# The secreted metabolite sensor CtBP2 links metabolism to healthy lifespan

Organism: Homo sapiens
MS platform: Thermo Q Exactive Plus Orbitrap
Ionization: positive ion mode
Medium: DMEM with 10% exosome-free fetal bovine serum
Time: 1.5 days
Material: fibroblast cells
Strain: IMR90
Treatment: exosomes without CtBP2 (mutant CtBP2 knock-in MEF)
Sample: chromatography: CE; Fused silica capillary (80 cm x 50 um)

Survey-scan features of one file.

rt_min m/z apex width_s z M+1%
6.95 147.076 4.7e5 2 1 4
6.96 279.628 3.2e5 3 2 24
6.96 150.969 1.5e5 7 1 2
7.01 557.817 3.1e5 4 1 3
7.01 557.566 2.6e5 4 2 78
7.05 204.123 4.4e6 2 1 10
7.05 173.092 2.2e5 3 1 6
7.06 90.055 3.0e7 2 1 0
7.06 158.154 6.8e5 3 1 8
7.07 90.055 3.7e7 2 1 0
7.07 179.102 7.6e5 3 1 7
7.08 90.055 3.4e7 2 1 0
7.09 90.055 2.7e7 2 1 4
7.09 622.029 1.2e6 9 1 13
7.09 65.060 3.3e5 4 1 4
7.16 163.071 1.8e5 3 1 5
7.19 90.055 3.9e5 5 - -
7.22 308.631 2.9e5 3 2 24
7.23 203.183 2.1e6 4 1 5
7.24 202.180 1.8e7 3 1 12
7.25 65.060 2.7e5 3 1 3
7.26 218.138 8.4e5 2 1 18
7.40 337.142 2.6e5 3 2 29
7.41 291.129 1.2e6 3 1 12
7.42 330.134 1.5e5 3 2 26
7.43 175.108 2.6e5 2 1 8
7.46 177.087 1.6e5 7 1 6
7.47 232.154 4.3e5 3 1 11
7.47 90.055 2.1e5 3 - -
7.53 104.071 2.0e5 2 - -
7.55 276.155 6.4e5 2 1 15
7.55 244.612 2.2e5 2 - -
7.56 104.071 5.8e5 3 1 4
7.56 246.170 4.8e5 2 1 16
7.56 138.581 1.9e5 2 - -
7.57 244.110 4.9e6 2 2 21
7.58 487.213 1.0e6 3 1 19
7.58 325.160 6.5e5 3 1 12
7.58 145.049 2.1e5 3 1 5
7.63 189.123 4.4e5 2 1 8
7.68 246.206 4.6e5 2 - -
7.70 229.118 1.5e5 7 1 11
7.71 191.066 2.1e5 2 - -
7.72 268.104 3.3e5 2 1 22
7.73 268.104 6.8e5 2 1 10
7.73 132.077 2.6e5 17 - -
7.74 246.206 6.6e5 5 1 13
7.75 248.222 4.0e5 2 1 16
7.77 205.082 1.7e6 3 1 7
7.78 223.074 4.2e6 2 1 16
7.79 258.206 1.7e5 3 1 13
7.79 223.074 8.6e6 2 1 8
7.79 203.139 3.6e5 3 1 8
7.80 118.086 3.6e7 3 1 0
7.80 72.081 1.9e6 2 1 6
7.82 118.086 5.4e7 2 1 0
7.82 119.089 3.0e6 3 1 2
7.82 235.165 2.0e6 3 1 9
7.82 65.060 2.8e5 4 1 4
7.82 191.066 1.6e5 2 1 22
7.83 106.050 2.3e5 2 - -
7.84 118.086 4.8e7 2 1 0
7.84 72.081 2.4e6 3 1 5
7.85 191.066 5.3e5 2 1 7
7.85 150.969 1.8e5 5 - -
7.86 118.086 9.5e6 2 - -
7.86 106.050 1.9e7 2 1 2
7.86 60.044 3.1e5 2 1 3
7.87 88.039 7.5e5 2 1 3
7.87 298.096 4.4e5 3 1 13
7.88 106.050 2.5e7 2 1 3
7.88 211.092 6.3e5 3 1 6
7.88 60.044 4.1e5 3 1 2
7.89 65.060 1.9e5 4 - -
7.90 106.050 2.1e7 2 1 4
7.90 276.216 6.0e5 2 - -
7.90 132.077 2.3e5 4 - -
7.91 120.065 2.1e5 2 1 5
7.92 276.216 1.7e6 3 1 14
7.92 86.096 2.8e5 2 - -
7.92 133.105 1.8e5 2 - -
7.95 263.196 1.7e6 4 1 22
7.95 219.133 7.1e5 2 1 13
7.95 87.100 3.8e5 4 1 3
7.96 118.086 2.6e5 4 - -
7.96 65.060 2.1e5 2 - -
7.97 132.102 7.3e7 3 1 7
7.97 263.197 2.8e6 2 1 13
7.97 219.134 1.1e6 2 1 8
7.97 133.099 2.5e5 3 1 7
7.97 219.097 1.8e5 2 1 10
7.98 86.096 8.5e6 3 - -
7.99 132.102 4.6e7 2 1 11
7.99 276.216 3.1e6 2 - -
7.99 65.060 3.9e5 3 - -
8.00 276.216 4.5e6 2 1 16
8.02 118.086 3.9e5 3 - -
8.04 130.086 2.6e5 3 1 6
8.06 132.102 8.0e7 2 1 7
8.06 86.096 6.3e6 3 1 5
8.06 263.196 3.2e6 4 1 11
8.06 133.099 3.2e5 3 1 4
8.06 245.113 2.2e5 3 1 15
8.08 132.102 5.4e7 2 1 10
8.08 316.211 4.4e5 4 1 19
8.09 65.060 3.5e5 4 - -
8.10 235.092 7.9e5 2 1 15
8.11 132.077 1.6e6 2 1 4
8.11 235.092 1.5e6 3 1 8
8.11 221.077 1.5e5 3 1 8
8.12 233.149 2.4e5 6 1 10
8.13 302.196 5.0e5 2 1 21
8.13 231.170 2.6e5 4 1 11
8.14 120.065 2.6e5 3 1 4
8.18 246.145 1.9e5 4 1 10
8.20 249.063 1.8e5 3 1 8
8.22 231.097 1.8e5 5 1 10
8.23 74.060 1.5e5 2 - -
8.24 120.065 2.1e7 2 1 1
8.24 274.274 7.8e5 2 1 14
8.24 133.060 7.3e5 2 - -
8.24 146.117 1.7e5 3 - -
8.24 245.186 1.6e5 3 1 10
8.25 120.065 7.7e7 4 1 5
8.26 120.065 7.8e7 4 1 5
8.26 133.061 1.4e7 4 1 4
8.26 102.055 4.7e6 4 1 4
8.26 239.123 3.6e6 3 1 8
8.26 121.062 2.9e5 4 - -
8.27 74.060 1.8e6 3 1 4
8.27 265.114 1.2e6 3 1 10
8.27 252.119 1.1e6 3 1 9
8.27 65.060 3.6e5 2 1 5
8.28 133.061 1.4e7 4 1 4
8.28 87.055 2.6e5 4 - -
8.29 120.068 3.4e5 3 - -
8.37 132.077 7.9e5 3 - -
8.37 150.058 2.0e5 2 - -
8.38 261.144 2.0e5 5 1 11
8.39 151.062 2.5e5 2 - -
8.39 276.118 1.8e5 3 1 12
8.40 147.076 3.0e6 2 - -
8.41 150.058 2.1e7 2 1 0
8.41 151.061 1.2e6 2 1 6
8.41 133.031 9.4e5 3 1 5
8.41 104.053 3.7e5 3 1 4
8.43 116.070 3.8e6 2 - -
8.43 131.053 5.4e5 2 1 13
8.43 147.076 1.2e8 3 1 0
8.43 293.145 1.7e7 3 1 11
8.43 84.044 2.3e6 3 1 5
8.43 277.139 2.1e5 4 1 16
8.43 151.184 1.9e5 2 - -
8.44 148.079 6.6e6 3 1 2
8.44 585.283 9.8e5 3 2 46
8.44 148.073 8.3e5 4 1 8
8.44 65.060 3.5e5 3 - -
8.44 101.071 3.2e5 4 - -
8.44 294.142 2.1e5 3 - -
8.44 143.133 2.0e5 3 - -
8.45 130.050 1.2e7 3 1 5
8.45 512.249 2.8e5 3 2 41
8.45 737.091 2.4e5 4 1 27
8.45 151.185 1.5e5 2 - -
8.47 116.070 7.7e7 2 1 4
8.47 117.074 4.4e6 2 1 2
8.48 117.074 4.4e6 3 1 2
8.48 262.139 6.6e5 4 1 11
8.49 231.134 4.4e6 3 1 10
8.49 70.065 5.6e5 4 1 5
8.50 116.070 8.3e7 3 1 5
8.53 116.070 1.1e7 2 - -
8.53 215.059 8.0e5 2 - -
8.55 359.155 7.1e5 2 1 15
8.55 102.055 1.8e5 2 - -
8.56 215.059 2.7e6 3 1 6
8.56 162.076 2.0e6 2 1 6
8.56 188.070 7.4e5 2 1 11
8.56 249.071 6.1e5 2 1 9
8.56 376.232 4.4e5 2 1 21
8.57 148.060 1.6e8 2 1 0
8.57 205.097 8.7e6 3 1 11
8.57 130.050 6.2e6 2 1 5
8.57 102.055 1.9e6 4 - -
8.57 362.112 7.8e5 2 1 10
8.57 396.124 5.5e5 2 1 13
8.57 152.210 2.6e5 3 - -
8.57 309.128 1.7e5 2 - -
8.58 295.113 1.7e7 5 1 11
8.58 149.063 9.3e6 5 1 2
8.58 84.044 5.0e6 4 1 4
8.58 352.149 1.7e6 4 1 15
8.58 144.078 2.7e5 5 - -
8.58 736.272 2.3e5 3 2 85
8.58 506.368 1.6e5 3 - -
8.59 130.050 5.7e6 3 1 6
8.59 662.746 1.9e5 3 2 90
8.60 148.055 3.5e5 4 1 13
8.60 152.211 2.3e5 4 - -
8.60 144.077 2.0e5 3 - -
8.61 148.040 3.3e5 4 - -
8.61 148.054 2.3e5 5 - -
8.61 148.065 1.8e5 6 - -
8.62 166.086 3.8e6 2 - -
8.62 84.044 2.7e6 2 - -
8.62 132.076 5.6e5 6 - -
8.62 65.060 4.5e5 11 - -
8.62 769.080 2.4e5 6 - -
8.62 209.059 1.6e5 4 - -
8.63 131.053 1.8e5 3 - -
8.64 263.123 3.1e5 4 1 9
8.65 167.089 4.3e6 3 1 4
8.65 120.081 2.3e6 2 - -
8.65 132.076 6.7e5 2 - -
8.65 313.139 3.5e5 4 1 18
8.68 103.054 2.5e5 2 - -
8.69 166.086 4.6e7 3 1 10
8.69 120.081 3.4e6 4 1 8
8.69 176.103 2.5e5 5 1 7
8.69 331.164 1.0e6 4 1 15
8.69 61.028 1.7e5 2 - -
8.71 132.077 8.7e5 3 - -
8.72 166.085 3.5e5 4 - -
8.75 166.053 3.0e5 10 - -
8.79 118.086 2.1e5 6 - -
8.80 166.053 3.5e5 8 - -
8.82 132.077 1.0e6 3 - -
8.84 182.081 2.2e5 2 - -
8.85 235.165 7.4e5 2 1 10
8.85 119.089 4.3e5 4 1 2
8.87 118.086 7.8e6 3 1 0
8.87 136.075 1.5e5 2 - -
8.88 182.076 1.8e5 5 1 20
8.89 183.084 2.9e6 2 1 6
8.90 165.054 1.4e6 3 1 9
8.91 182.081 4.2e7 2 1 0
8.91 183.084 4.0e6 3 1 4
8.91 363.154 2.1e6 4 1 18
8.91 136.075 1.3e6 3 1 8
8.91 123.044 4.0e5 3 1 5
8.91 119.049 1.6e5 3 1 9
8.92 65.060 4.3e5 5 1 4
8.93 132.077 5.7e5 7 - -
8.95 166.053 3.5e5 4 - -
8.95 147.076 2.0e5 9 - -
9.04 166.053 3.8e5 3 - -
9.09 150.969 1.5e5 39 1 2
9.09 134.044 1.5e5 2 - -
9.10 469.202 1.9e5 4 1 19
9.11 166.053 3.8e5 8 - -
9.12 135.048 1.9e5 2 - -
9.13 88.039 2.0e5 2 - -
9.13 134.044 1.1e7 2 1 7
9.15 134.045 2.4e7 4 1 3
9.16 267.082 1.2e6 4 1 7
9.16 135.048 1.0e6 3 1 17
9.16 132.077 7.4e5 5 - -
9.16 116.034 4.8e5 3 1 4
9.16 74.024 1.9e5 3 1 2
9.18 65.060 2.5e5 3 - -
9.19 88.039 7.0e5 5 - -
9.22 134.045 2.1e6 2 - -
9.23 164.055 1.5e5 4 1 5
9.25 132.077 6.7e5 10 - -
9.26 134.045 4.0e5 5 - -
9.27 166.053 4.6e5 2 - -
9.31 166.053 6.3e5 3 1 5
9.38 166.053 3.1e5 3 - -
9.43 132.065 2.0e5 2 - -
9.45 182.048 3.0e5 2 - -
9.46 191.066 3.0e5 4 1 6
9.47 132.065 2.0e6 3 1 5
9.48 132.077 5.9e5 6 - -
9.49 132.065 1.8e6 3 1 6
9.49 182.048 9.7e5 4 1 5
9.49 278.572 1.9e5 4 1 4
9.50 205.082 1.7e5 4 1 8
9.51 132.077 5.9e5 3 - -
9.52 307.083 7.7e5 2 - -
9.56 132.077 7.0e5 5 - -
9.58 65.060 5.1e5 6 - -
9.59 307.083 4.2e7 5 2 25
9.59 613.159 3.7e6 4 1 20
9.60 308.081 3.6e6 5 2 22
9.62 308.090 2.9e6 5 1 9
9.63 276.118 5.0e5 8 1 11
9.64 132.077 7.1e5 2 - -
9.65 243.074 2.8e5 6 1 7
9.68 178.071 2.4e5 4 1 6
9.69 132.077 7.3e5 2 - -
9.71 132.077 7.2e5 4 - -
9.71 164.055 1.7e5 3 1 6
9.76 132.077 7.6e5 6 - -
9.77 132.077 7.3e5 3 - -
9.89 132.077 7.6e5 6 1 0
9.98 132.077 7.7e5 4 - -
10.01 247.129 2.1e5 4 1 10
10.06 367.149 4.6e5 4 1 17
10.06 266.123 2.8e5 2 - -
10.09 266.123 5.5e5 4 1 10
10.09 132.077 7.6e5 2 - -
10.12 132.077 7.5e5 5 - -
10.16 132.077 7.3e5 5 - -
10.16 261.144 1.9e5 5 1 11
10.17 132.077 6.9e5 2 - -
10.22 132.077 7.1e5 4 - -
10.28 132.077 7.1e5 6 - -
10.28 336.139 4.6e5 5 1 11
10.38 150.969 1.7e5 19 1 2
10.40 132.077 8.3e5 4 - -
10.41 290.134 2.1e5 5 1 13
10.42 65.060 4.5e5 3 - -
10.44 615.174 1.6e6 4 1 22
10.45 308.090 4.8e7 5 1 11
10.45 276.119 4.7e5 9 1 13
10.45 309.088 3.0e5 5 - -
10.45 309.089 2.6e5 4 - -
10.46 65.060 5.7e5 4 1 3
10.49 132.077 8.1e5 4 - -
10.51 306.129 5.0e5 2 - -
10.52 308.108 1.5e5 6 1 13
10.54 306.129 8.6e5 4 1 11
10.54 132.077 7.5e5 7 1 0
10.54 322.106 5.0e5 5 1 11
10.60 268.102 3.2e5 5 1 10
10.66 338.101 6.5e5 5 1 10
10.67 389.131 2.6e5 5 1 13
10.70 132.077 6.9e5 6 1 0
10.73 268.102 1.7e5 5 1 10
10.76 132.077 7.0e5 2 - -
10.78 309.129 1.8e5 5 1 12
10.79 132.077 7.1e5 2 - -
10.79 282.118 2.8e5 5 1 11
10.81 132.077 7.0e5 4 - -
10.90 132.077 6.3e5 6 - -
10.94 388.109 2.6e5 6 2 27
10.96 132.077 6.1e5 3 - -
11.00 150.969 1.6e5 13 - -
11.06 134.027 7.0e5 5 1 4
11.06 132.077 6.4e5 6 - -
11.10 482.198 1.2e6 5 1 19
11.12 428.176 3.9e5 5 1 17
11.19 132.077 5.5e5 5 - -
11.24 414.160 2.3e5 5 1 16
11.31 150.969 2.8e5 14 - -
11.40 132.077 5.2e5 3 - -
11.52 132.077 7.0e5 9 - -
11.56 132.077 8.4e5 5 - -
11.62 424.102 8.8e5 7 1 14
11.63 132.077 9.1e5 5 1 4
11.65 132.077 9.3e5 8 1 4
11.73 309.129 1.9e5 6 1 12
11.83 132.077 5.3e5 4 - -
11.86 310.113 2.4e5 6 1 12
12.06 132.077 4.3e5 3 - -
12.09 132.077 4.1e5 3 - -
12.12 132.077 4.4e5 6 - -
12.20 132.077 4.0e5 3 - -
12.21 132.077 4.2e5 5 - -
12.26 132.077 4.2e5 2 - -
12.28 194.048 3.6e5 2 - -
12.30 132.077 4.4e5 3 - -
12.33 132.077 5.2e5 3 - -
12.34 132.077 4.7e5 2 - -
12.34 150.969 3.0e5 40 - -
12.36 194.048 3.3e6 6 1 0
12.36 195.051 2.1e5 6 1 3
12.36 387.088 2.1e5 5 1 13
12.37 132.077 5.2e5 3 - -
12.39 132.077 5.1e5 3 - -
12.44 132.077 4.3e5 3 - -
12.50 132.077 4.1e5 7 - -
12.58 132.076 4.1e5 2 - -
12.60 505.195 9.5e5 7 2 47
12.71 132.077 3.9e5 3 - -
12.74 132.077 4.1e5 13 - -
12.96 132.077 4.2e5 3 - -
13.04 132.077 4.1e5 3 - -
13.14 132.077 3.9e5 5 - -
13.29 132.077 4.0e5 13 - -
13.48 132.077 3.7e5 2 - -
13.50 132.077 3.9e5 2 - -
13.53 150.969 2.8e5 4 1 2
13.58 132.077 3.9e5 8 - -
13.70 132.077 3.8e5 4 - -
13.77 622.029 1.0e6 349 - -
13.82 132.077 3.6e5 2 - -
13.86 132.077 3.8e5 3 - -
13.92 132.077 3.6e5 2 - -
14.00 132.077 3.6e5 6 - -
14.12 110.027 8.9e5 2 - -
14.12 132.077 3.7e5 3 - -
14.15 110.027 2.8e6 3 1 0
14.16 110.027 2.5e6 2 1 0
14.18 132.077 3.9e5 7 - -
14.18 110.027 3.3e6 2 1 0
14.19 110.027 3.4e6 2 1 0
14.19 132.077 3.9e5 8 - -
14.21 110.027 3.5e6 2 - -
14.21 132.077 3.9e5 2 - -
